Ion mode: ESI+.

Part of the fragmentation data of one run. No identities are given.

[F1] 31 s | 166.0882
"m/z","Int."
"77.0409","7"
"84.9548","4"
"102.9709","6"
"118.0286","5"
"120.0808","100"
"120.1079","7"
"130.8289","4"
"130.9986","4"
"131.0501","8"
"137.0566","5"
"137.0978","9"
"143.9916","7"
"149.0553","4"
"166.0870","26"

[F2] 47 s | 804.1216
"m/z","Int."
"183.0998","100"
"184.1013","16"
"201.1149","8"
"207.1079","13"
"343.9308","12"
"445.0534","9"
"491.9688","8"
"539.6909","8"
"548.8019","8"
"557.0757","8"
"568.5864","8"
"590.0041","8"
"644.0030","10"
"696.4984","10"

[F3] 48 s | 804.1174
"m/z","Int."
"181.0839","26"
"183.0997","100"
"184.1044","8"
"185.0370","7"
"185.1101","6"
"235.0355","6"
"465.8696","6"
"546.9468","6"
"578.9956","6"
"622.0457","6"
"644.0392","14"
"646.4986","7"
"695.8063","7"
"713.9347","8"

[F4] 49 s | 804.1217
"m/z","Int."
"181.0807","24"
"183.1001","100"
"184.1083","7"
"228.1379","7"
"308.9265","7"
"386.9106","5"
"413.1373","5"
"469.1037","9"
"491.9560","6"
"499.9148","6"
"509.3350","6"
"582.0217","6"
"598.0561","6"
"644.0087","13"

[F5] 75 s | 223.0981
"m/z","Int."
"82.0649","8"
"131.9954","7"
"149.0216","9"
"164.1124","7"
"165.0261","9"
"165.0927","8"
"167.1049","5"
"171.9819","5"
"177.1179","4"
"185.0272","8"
"190.9630","9"
"205.0872","7"
"208.1047","9"
"223.0943","100"

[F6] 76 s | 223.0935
"m/z","Int."
"110.9762","8"
"133.0837","5"
"155.0351","7"
"180.9479","4"
"199.0561","5"
"205.0345","5"
"207.0719","5"
"207.1590","7"
"223.0963","100"

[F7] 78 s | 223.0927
"m/z","Int."
"107.0834","4"
"148.0531","5"
"149.0975","6"
"163.1093","4"
"210.1079","4"
"216.9170","5"
"223.0935","100"

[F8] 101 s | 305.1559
"m/z","Int."
"129.9826","7"
"137.0491","7"
"141.0916","9"
"173.0158","9"
"179.0203","8"
"193.0384","5"
"215.0633","11"
"247.1087","6"
"251.1983","5"
"263.9097","7"
"295.0234","7"
"296.8982","6"
"303.1432","7"
"305.1585","100"

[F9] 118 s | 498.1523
"m/z","Int."
"133.0502","25"
"153.0558","57"
"170.9941","25"
"185.0837","100"
"194.0602","25"
"207.0526","36"
"226.0003","22"
"229.0790","22"
"257.0667","23"
"279.1239","25"
"304.9792","23"
"420.5004","45"
"496.2106","26"
"498.1484","56"

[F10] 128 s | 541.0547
"m/z","Int."
"100.0408","6"
"109.0652","5"
"156.0126","55"
"157.0139","12"
"271.0316","100"
"272.0277","20"
"283.1503","7"
"293.0095","5"
"311.0739","6"
"346.0919","5"
"348.0867","6"
"371.0102","5"
"401.0330","5"
"444.0748","7"

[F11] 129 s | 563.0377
"m/z","Int."
"134.9755","5"
"177.0016","4"
"263.9613","4"
"274.9987","4"
"292.1245","4"
"292.9717","6"
"293.0131","100"
"294.0117","16"
"295.0078","11"
"385.1612","5"
"419.0365","5"
"442.9060","4"
"486.1428","5"
"508.7446","6"

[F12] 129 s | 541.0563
"m/z","Int."
"156.0124","78"
"157.0125","13"
"158.0075","8"
"212.9226","6"
"268.1287","6"
"271.0345","100"
"272.0353","14"
"273.0241","8"
"274.0836","5"
"281.1365","6"
"283.1574","9"
"304.0312","6"
"347.9502","5"
"498.4837","6"

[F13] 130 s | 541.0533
"m/z","Int."
"96.0449","3"
"156.0129","24"
"157.0100","4"
"158.0060","6"
"197.1375","4"
"271.0328","100"
"272.0314","17"
"273.0265","4"
"312.0049","3"
"344.9987","4"
"372.0496","3"
"399.0155","3"
"419.2278","3"
"517.0370","3"

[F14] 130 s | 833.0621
"m/z","Int."
"77.0387","5"
"293.0134","100"
"294.0161","12"
"294.9833","4"
"295.0134","7"
"311.0238","6"
"563.0385","18"
"565.0396","7"
"569.0917","5"
"573.7007","5"
"575.1273","4"
"635.4932","4"
"804.8896","4"
"829.0433","4"

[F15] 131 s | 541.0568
"m/z","Int."
"156.0116","50"
"157.0179","7"
"219.0178","6"
"250.0646","4"
"269.1497","6"
"271.0290","100"
"271.9717","3"
"272.0335","10"
"273.0278","15"
"283.1591","4"
"324.1315","5"
"325.1349","4"
"345.0036","3"
"470.0107","4"

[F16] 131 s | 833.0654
"m/z","Int."
"209.0797","6"
"271.0214","10"
"293.0150","100"
"294.0202","28"
"311.0213","10"
"343.0227","5"
"407.1340","4"
"409.1971","5"
"466.0782","5"
"546.4224","5"
"562.9410","6"
"563.0389","14"
"565.0231","6"
"614.5259","5"

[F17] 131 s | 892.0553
"m/z","Int."
"156.0134","10"
"271.0301","50"
"272.0044","3"
"273.0248","4"
"293.0172","8"
"309.9680","5"
"314.9932","4"
"443.0409","4"
"475.9862","4"
"540.0033","8"
"622.0282","100"
"623.0233","18"
"683.6743","4"
"692.0402","4"

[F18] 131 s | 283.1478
"m/z","Int."
"85.0971","8"
"93.0660","9"
"95.0658","9"
"105.0719","8"
"149.0967","9"
"202.0331","11"
"214.0311","8"
"226.0366","9"
"255.0944","13"
"256.0410","11"
"265.1431","28"
"265.1779","10"
"281.1343","22"
"283.1498","100"

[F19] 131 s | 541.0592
"m/z","Int."
"156.0113","37"
"157.0149","5"
"271.0325","100"
"272.0326","28"
"273.0283","12"
"281.1393","7"
"283.1349","4"
"293.0057","5"
"311.7361","4"
"313.0988","5"
"331.1468","5"
"350.0048","4"
"402.9988","4"
"534.6301","4"

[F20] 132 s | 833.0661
"m/z","Int."
"211.0938","8"
"293.0153","100"
"293.0502","10"
"311.0249","16"
"386.9302","6"
"530.3770","6"
"536.9697","6"
"556.9993","6"
"563.0377","26"
"564.0506","9"
"578.9960","10"
"600.0319","7"
"673.0276","6"
"709.4465","6"

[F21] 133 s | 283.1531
"m/z","Int."
"127.0771","4"
"133.0820","11"
"171.0025","5"
"176.0362","5"
"217.0294","5"
"223.1348","5"
"224.1422","5"
"245.0280","5"
"249.1536","5"
"258.9537","4"
"265.1453","8"
"266.1456","4"
"281.1381","6"
"283.1528","100"

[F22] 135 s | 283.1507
"m/z","Int."
"99.0402","6"
"178.0773","7"
"181.0719","7"
"199.0428","7"
"205.1238","5"
"209.0725","5"
"219.0215","6"
"222.0543","6"
"233.0705","5"
"234.0616","6"
"258.9842","7"
"265.1385","23"
"281.1337","12"
"283.1531","100"

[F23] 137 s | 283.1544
"m/z","Int."
"89.0627","29"
"181.1319","31"
"183.1052","40"
"196.0312","37"
"207.1384","27"
"210.1082","31"
"212.0033","24"
"230.0229","24"
"233.0728","24"
"247.1610","33"
"259.0810","43"
"261.0755","29"
"265.1417","82"
"281.1357","100"

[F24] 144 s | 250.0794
"m/z","Int."
"84.9572","14"
"107.0510","9"
"178.0620","14"
"180.0896","9"
"184.0585","11"
"185.0736","10"
"190.0677","9"
"190.0939","13"
"191.0625","10"
"193.0641","36"
"194.0659","8"
"239.0660","9"
"239.1233","11"
"250.0759","100"

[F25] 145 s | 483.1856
"m/z","Int."
"80.0523","9"
"135.0833","10"
"137.0586","26"
"151.0325","9"
"166.0558","8"
"184.0835","7"
"188.1069","8"
"249.0774","9"
"285.1225","7"
"297.1161","8"
"315.1319","12"
"340.0396","7"
"407.7703","8"
"483.1814","100"

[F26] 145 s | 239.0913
"m/z","Int."
"77.0242","8"
"157.1047","8"
"169.0205","8"
"175.1090","9"
"181.0771","7"
"185.0819","12"
"192.0696","8"
"221.1520","8"
"223.0858","14"
"239.0874","100"

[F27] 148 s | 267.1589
"m/z","Int."
"83.0864","5"
"120.9838","5"
"123.0835","5"
"132.0540","5"
"197.0919","5"
"200.9919","4"
"201.1146","4"
"209.0654","6"
"219.1110","5"
"220.0921","4"
"249.0961","4"
"249.1459","13"
"255.0938","4"
"267.1607","100"

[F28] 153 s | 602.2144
"m/z","Int."
"188.0851","16"
"204.0756","20"
"249.1116","100"
"250.1135","17"
"251.1233","26"
"267.1239","49"
"279.0065","16"
"303.0742","17"
"308.7211","15"
"319.9430","19"
"335.1481","15"
"516.1489","16"
"519.0981","17"
"599.2110","19"

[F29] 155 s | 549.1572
"m/z","Int."
"177.0413","8"
"181.0467","15"
"223.1389","8"
"267.1619","16"
"273.0434","10"
"312.0362","8"
"321.0963","9"
"344.1797","10"
"382.1506","10"
"413.0669","10"
"452.0363","8"
"471.1628","8"
"488.1354","9"
"549.1584","100"

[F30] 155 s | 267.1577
"m/z","Int."
"98.9747","4"
"121.0582","3"
"129.0680","4"
"130.0560","4"
"141.0631","3"
"155.0533","3"
"191.1150","5"
"217.9810","3"
"228.0253","4"
"231.1169","3"
"248.1189","4"
"249.1153","14"
"250.1130","11"
"267.1569","100"

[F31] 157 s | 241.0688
"m/z","Int."
"90.9488","9"
"133.1019","10"
"143.1101","8"
"161.0964","5"
"172.9567","8"
"181.0433","17"
"214.0695","6"
"217.0963","10"
"220.1392","5"
"227.0721","8"
"241.0707","100"

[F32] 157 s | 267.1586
"m/z","Int."
"93.0699","10"
"115.0443","14"
"146.9793","10"
"163.9940","9"
"185.1126","11"
"207.0836","9"
"215.9591","10"
"224.1260","7"
"225.0631","12"
"228.9767","12"
"234.0572","20"
"245.1132","9"
"250.1145","11"
"267.1565","100"

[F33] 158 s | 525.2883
"m/z","Int."
"151.0375","3"
"153.0551","4"
"181.0483","12"
"205.0754","4"
"219.1011","6"
"237.1169","4"
"271.0782","3"
"274.9812","4"
"296.0882","3"
"325.0904","4"
"343.1115","5"
"359.0659","3"
"505.1178","4"
"525.2874","100"

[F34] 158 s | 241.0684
"m/z","Int."
"112.0470","2"
"119.0473","3"
"146.0066","3"
"149.0091","2"
"156.9635","2"
"159.0585","4"
"160.0531","3"
"181.0491","18"
"199.0567","2"
"205.0812","2"
"217.0487","4"
"228.8530","2"
"239.1199","3"
"241.0694","100"

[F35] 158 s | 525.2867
"m/z","Int."
"157.0133","6"
"181.0568","14"
"182.0575","7"
"189.0933","7"
"191.0190","8"
"199.0609","6"
"219.1040","10"
"312.0912","8"
"312.1466","6"
"328.1815","5"
"339.0117","7"
"349.1768","7"
"382.0243","6"
"525.2917","100"

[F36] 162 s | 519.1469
"m/z","Int."
"181.0700","9"
"220.0344","7"
"245.0059","9"
"259.0513","10"
"302.1988","9"
"311.2867","8"
"392.0454","8"
"451.1372","8"
"459.5057","7"
"483.1805","9"
"484.2957","8"
"485.2713","7"
"516.1058","8"
"519.1484","100"

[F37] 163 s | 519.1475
"m/z","Int."
"85.0662","3"
"181.0484","8"
"212.1325","3"
"225.0022","3"
"229.0447","4"
"241.1074","4"
"264.0360","5"
"267.1574","5"
"313.0670","5"
"339.1180","3"
"401.1901","4"
"413.7341","4"
"517.1200","7"
"519.1513","100"

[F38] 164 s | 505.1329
"m/z","Int."
"124.0836","3"
"133.1017","17"
"137.0969","10"
"149.1360","5"
"181.0481","3"
"191.1436","34"
"209.1551","35"
"210.1596","11"
"211.0967","3"
"220.0372","3"
"392.1267","3"
"503.1180","3"
"503.1941","3"
"505.1346","100"

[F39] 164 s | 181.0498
"m/z","Int."
"82.0420","9"
"93.0313","5"
"121.0145","16"
"148.1103","7"
"156.0262","7"
"159.9666","8"
"181.0509","100"

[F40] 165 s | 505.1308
"m/z","Int."
"93.0742","5"
"133.0988","25"
"135.0764","14"
"137.0972","19"
"181.0565","6"
"191.1428","33"
"192.1425","6"
"209.1535","22"
"210.1566","12"
"267.1403","5"
"287.1231","6"
"305.0987","6"
"502.1300","8"
"505.1343","100"

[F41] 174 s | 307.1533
"m/z","Int."
"143.0487","6"
"171.0670","5"
"177.0096","8"
"196.0584","6"
"198.0087","7"
"247.0739","5"
"248.0946","5"
"250.9926","5"
"251.0942","5"
"263.0817","5"
"289.1432","10"
"290.1458","5"
"305.1355","20"
"307.1500","100"

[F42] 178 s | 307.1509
"m/z","Int."
"144.0646","11"
"159.0332","9"
"167.1173","11"
"205.1604","8"
"212.0593","7"
"212.1601","9"
"228.0642","7"
"249.1483","8"
"264.0912","10"
"278.8972","9"
"292.1584","8"
"303.8055","9"
"305.1432","12"
"307.1552","100"

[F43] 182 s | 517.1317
"m/z","Int."
"175.0397","7"
"247.0502","8"
"249.1498","7"
"267.1530","6"
"317.0888","7"
"374.0326","8"
"391.0317","7"
"391.0856","6"
"445.1230","7"
"446.1713","7"
"461.2983","10"
"484.8859","7"
"515.1570","13"
"517.1317","100"

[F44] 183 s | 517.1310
"m/z","Int."
"155.1185","10"
"181.0465","8"
"273.9596","10"
"312.0311","12"
"315.1123","10"
"366.0910","7"
"384.9664","8"
"418.0359","8"
"439.0932","8"
"439.2361","7"
"496.2566","10"
"513.7184","10"
"514.7549","9"
"517.1345","100"

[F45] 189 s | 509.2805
"m/z","Int."
"181.0503","100"
"181.0772","15"
"182.0600","14"
"199.0625","10"
"201.1233","11"
"283.0750","13"
"324.0760","13"
"325.0823","9"
"328.1046","9"
"343.1052","9"
"383.1171","9"
"395.0403","9"
"450.2372","11"
"506.7827","17"

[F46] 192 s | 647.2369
"m/z","Int."
"150.0640","8"
"181.0484","21"
"281.0728","10"
"299.0989","9"
"300.1204","11"
"320.8915","10"
"339.1084","9"
"341.0931","10"
"402.0552","11"
"434.1375","10"
"545.5558","10"
"644.0095","100"
"645.0198","13"
"647.2303","58"

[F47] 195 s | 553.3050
"m/z","Int."
"151.0359","13"
"257.1036","9"
"284.0122","10"
"313.0988","13"
"372.0739","11"
"454.2363","11"
"495.1894","10"
"506.8151","10"
"508.2176","11"
"542.8258","12"
"550.0072","10"
"550.2894","26"
"551.2793","23"
"553.3035","100"

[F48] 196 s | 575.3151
"m/z","Int."
"89.0648","35"
"137.0641","16"
"170.0564","12"
"195.0978","14"
"217.0794","13"
"236.1147","13"
"340.0386","15"
"395.0991","15"
"428.1449","12"
"487.1859","16"
"565.8361","14"
"572.3071","19"
"572.8369","20"
"575.3147","100"

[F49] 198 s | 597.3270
"m/z","Int."
"184.0770","16"
"211.0884","9"
"270.0509","8"
"351.0091","8"
"361.2028","8"
"361.6867","8"
"500.6695","8"
"502.1142","11"
"508.2194","10"
"513.1376","8"
"521.0677","17"
"537.3029","8"
"594.3272","12"
"597.3239","100"

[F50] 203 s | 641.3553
"m/z","Int."
"144.0777","15"
"183.0023","15"
"243.1077","15"
"332.6504","15"
"527.6166","19"
"557.6990","15"
"567.1759","17"
"580.6316","15"
"624.6449","16"
"630.8829","17"
"638.3412","45"
"638.8499","20"
"639.3898","25"
"641.3510","100"

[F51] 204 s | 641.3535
"m/z","Int."
"184.0840","31"
"188.1037","23"
"255.8044","28"
"305.0828","25"
"345.9807","23"
"427.1352","24"
"447.1202","34"
"465.9541","24"
"525.2949","24"
"569.3182","25"
"622.0253","30"
"638.3328","37"
"638.8580","34"
"641.3511","100"

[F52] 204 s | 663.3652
"m/z","Int."
"133.0862","12"
"262.0141","9"
"376.0294","10"
"464.1280","9"
"525.2855","10"
"525.5508","9"
"545.3253","9"
"582.3062","9"
"652.8732","10"
"660.3465","12"
"660.8517","16"
"661.3660","13"
"661.4043","17"
"663.3733","100"

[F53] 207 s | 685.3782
"m/z","Int."
"89.0529","7"
"133.0839","9"
"274.0874","9"
"355.1292","7"
"389.1852","8"
"466.2655","10"
"515.2454","7"
"544.3403","9"
"593.4947","8"
"682.5844","8"
"682.9098","9"
"683.2098","7"
"683.3594","9"
"685.3840","100"

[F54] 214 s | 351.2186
"m/z","Int."
"135.0453","4"
"155.0895","4"
"168.0717","5"
"249.1277","6"
"263.0896","5"
"264.1156","4"
"269.0829","5"
"303.1184","6"
"303.9726","4"
"315.2030","4"
"329.0938","5"
"349.1548","10"
"349.1996","12"
"351.2151","100"

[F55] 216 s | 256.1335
"m/z","Int."
"89.0575","8"
"91.0554","16"
"105.0333","74"
"117.0672","24"
"134.0966","30"
"135.1020","12"
"153.1289","8"
"163.0502","8"
"183.0909","6"
"186.1322","9"
"219.8878","7"
"239.0462","6"
"239.1089","15"
"256.1349","100"

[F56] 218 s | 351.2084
"m/z","Int."
"119.0843","15"
"187.1162","13"
"209.0404","15"
"211.1343","18"
"218.9509","13"
"222.0745","15"
"256.9543","16"
"293.0219","13"
"311.9800","22"
"314.1007","15"
"330.6564","16"
"334.1077","15"
"334.2077","14"
"349.1963","100"

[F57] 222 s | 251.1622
"m/z","Int."
"95.0491","9"
"135.1148","7"
"156.0016","9"
"166.8723","8"
"168.9794","6"
"171.0183","6"
"204.0999","7"
"207.1287","6"
"218.1258","9"
"219.0315","7"
"226.9476","11"
"233.1544","6"
"247.8697","6"
"251.1638","100"

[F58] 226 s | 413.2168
"m/z","Int."
"141.0897","8"
"145.0298","10"
"169.0105","8"
"182.9589","12"
"189.0903","9"
"189.1167","8"
"245.0832","8"
"311.1656","9"
"320.1302","10"
"332.9578","8"
"375.1847","8"
"376.1536","10"
"411.2339","12"
"413.2122","100"

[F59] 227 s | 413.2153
"m/z","Int."
"143.1032","10"
"175.1355","8"
"177.0401","8"
"236.1736","8"
"241.0566","9"
"256.1118","9"
"263.1053","8"
"283.1228","8"
"295.0815","8"
"299.1260","11"
"300.1798","10"
"331.0085","10"
"382.0384","9"
"413.2129","100"

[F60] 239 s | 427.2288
"m/z","Int."
"85.1016","6"
"127.0766","5"
"174.9071","5"
"227.0195","5"
"231.0612","6"
"235.1315","5"
"249.1554","5"
"265.1379","5"
"276.0565","5"
"409.2292","5"
"413.0608","5"
"425.2182","14"
"425.2563","16"
"427.2321","100"
